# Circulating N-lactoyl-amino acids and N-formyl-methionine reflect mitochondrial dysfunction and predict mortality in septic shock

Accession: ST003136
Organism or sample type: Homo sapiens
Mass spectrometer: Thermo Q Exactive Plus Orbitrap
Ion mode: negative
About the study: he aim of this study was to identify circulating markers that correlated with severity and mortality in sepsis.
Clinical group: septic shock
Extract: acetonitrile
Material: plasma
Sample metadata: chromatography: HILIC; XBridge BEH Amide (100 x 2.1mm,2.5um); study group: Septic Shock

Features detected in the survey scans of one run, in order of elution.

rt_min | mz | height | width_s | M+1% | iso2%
2.99 | 320.065 | 4.0e4 | 14 | - | -
2.99 | 190.965 | 3.3e4 | 11 | - | -
2.99 | 151.993 | 3.2e4 | 27 | - | -
3.01 | 94.981 | 8.1e5 | 20 | - | -
3.01 | 161.045 | 6.6e5 | 30 | 7 | -
3.01 | 317.066 | 1.3e5 | 11 | - | -
3.01 | 159.103 | 9.7e4 | 19 | - | -
3.01 | 117.061 | 8.6e4 | 24 | - | -
3.01 | 249.038 | 8.3e4 | 22 | - | -
3.01 | 189.017 | 6.3e4 | 22 | - | -
3.01 | 134.973 | 3.8e4 | 15 | - | -
3.01 | 547.203 | 3.3e4 | 6 | - | -
3.01 | 324.095 | 3.2e4 | 6 | - | -
3.04 | 177.040 | 3.0e5 | 13 | - | -
3.04 | 149.047 | 1.8e5 | 10 | - | -
3.04 | 262.620 | 1.4e5 | 16 | 39 | -
3.04 | 341.110 | 1.2e5 | 11 | - | -
3.04 | 651.252 | 4.6e4 | 7 | - | -
3.04 | 203.033 | 3.4e4 | 7 | - | -
3.06 | 147.066 | 4.1e5 | 16 | 8 | -
3.06 | 176.984 | 8.1e4 | 15 | - | -
3.06 | 561.182 | 8.0e4 | 15 | 28 | -
3.06 | 173.039 | 3.7e4 | 11 | - | -
3.06 | 246.981 | 3.6e4 | 19 | - | -
3.08 | 91.030 | 2.7e5 | 30 | - | -
3.08 | 213.002 | 5.8e4 | 10 | - | -
3.08 | 87.020 | 4.1e4 | 16 | - | -
3.08 | 263.054 | 3.7e4 | 7 | - | -
3.08 | 216.033 | 3.6e4 | 11 | - | -
3.10 | 157.013 | 5.0e5 | 5 | - | -
3.10 | 217.034 | 1.5e5 | 6 | - | -
3.10 | 245.029 | 9.9e4 | 5 | - | -
3.10 | 135.012 | 4.9e4 | 12 | - | -
3.10 | 275.997 | 4.1e4 | 9 | - | -
3.10 | 179.046 | 4.1e4 | 9 | - | -
3.12 | 141.092 | 7.1e5 | 11 | 8 | -
3.12 | 192.990 | 3.8e5 | 6 | - | -
3.12 | 124.002 | 2.3e5 | 31 | - | -
3.12 | 293.052 | 1.8e5 | 4 | - | -
3.12 | 194.987 | 1.3e5 | 6 | - | -
3.12 | 220.009 | 1.1e5 | 5 | - | -
3.12 | 379.100 | 8.5e4 | 4 | - | -
3.12 | 421.092 | 6.9e4 | 6 | - | -
3.12 | 274.993 | 6.2e4 | 4 | - | -
3.12 | 405.116 | 5.8e4 | 5 | - | -
3.14 | 306.058 | 6.0e5 | 8 | 9 | -
3.14 | 435.089 | 4.0e5 | 5 | - | -
3.14 | 427.114 | 3.7e5 | 7 | 17 | 28
3.14 | 303.083 | 2.8e5 | 9 | 14 | -
3.14 | 135.066 | 7.5e4 | 7 | - | -
3.14 | 344.208 | 6.9e4 | 11 | - | -
3.14 | 443.089 | 5.9e4 | 5 | - | -
3.14 | 240.197 | 4.6e4 | 7 | - | -
3.14 | 74.962 | 4.5e4 | 21 | - | -
3.14 | 284.186 | 3.5e4 | 8 | - | -
3.16 | 613.225 | 4.5e5 | 7 | 34 | -
3.16 | 97.041 | 2.3e5 | 121 | - | -
3.16 | 98.967 | 1.8e5 | 4 | - | -
3.16 | 224.993 | 1.4e5 | 5 | - | -
3.16 | 119.947 | 1.2e5 | 7 | - | -
3.16 | 239.009 | 9.1e4 | 4 | - | -
3.16 | 195.087 | 8.6e4 | 8 | - | -
3.16 | 383.047 | 8.1e4 | 6 | - | -
3.16 | 441.093 | 7.1e4 | 4 | - | -
3.16 | 121.944 | 3.7e4 | 5 | - | -
3.18 | 197.808 | 4.3e5 | 14 | - | -
3.18 | 213.017 | 3.5e5 | 19 | - | -
3.18 | 195.811 | 3.4e5 | 14 | - | -
3.18 | 411.105 | 2.7e5 | 7 | 25 | -
3.18 | 199.805 | 1.8e5 | 14 | - | -
3.18 | 324.986 | 1.4e5 | 8 | - | -
3.18 | 322.988 | 1.3e5 | 7 | - | -
3.18 | 425.120 | 1.3e5 | 8 | - | -
3.18 | 120.057 | 4.6e4 | 31 | - | -
3.18 | 153.868 | 4.4e4 | 8 | - | -
3.20 | 269.151 | 8.1e5 | 7 | 13 | -
3.20 | 250.949 | 6.4e5 | 8 | 8 | 66
3.20 | 290.919 | 5.7e5 | 7 | - | -
3.20 | 71.014 | 3.8e5 | 5 | - | -
3.20 | 581.240 | 2.0e5 | 28 | 36 | -
3.20 | 465.099 | 1.5e5 | 6 | - | -
3.20 | 200.056 | 1.5e5 | 9 | - | -
3.20 | 304.896 | 1.4e5 | 7 | - | -
3.20 | 166.860 | 1.4e5 | 11 | - | -
3.20 | 378.122 | 1.3e5 | 6 | - | -
3.20 | 202.072 | 1.3e5 | 11 | - | -
3.20 | 356.140 | 1.2e5 | 7 | - | -
3.20 | 358.137 | 1.1e5 | 6 | - | -
3.20 | 266.923 | 1.0e5 | 7 | - | -
3.20 | 337.040 | 9.9e4 | 7 | - | -
3.20 | 380.119 | 9.3e4 | 6 | - | -
3.20 | 268.919 | 9.1e4 | 6 | - | -
3.20 | 137.892 | 8.6e4 | 17 | - | -
3.20 | 482.919 | 8.4e4 | 7 | - | -
3.20 | 292.916 | 7.9e4 | 6 | - | -
3.20 | 480.922 | 7.6e4 | 6 | - | -
3.20 | 627.204 | 7.0e4 | 8 | - | -
3.20 | 339.050 | 6.9e4 | 5 | - | -
3.20 | 286.068 | 6.7e4 | 7 | - | -
3.20 | 83.014 | 6.0e4 | 15 | - | -
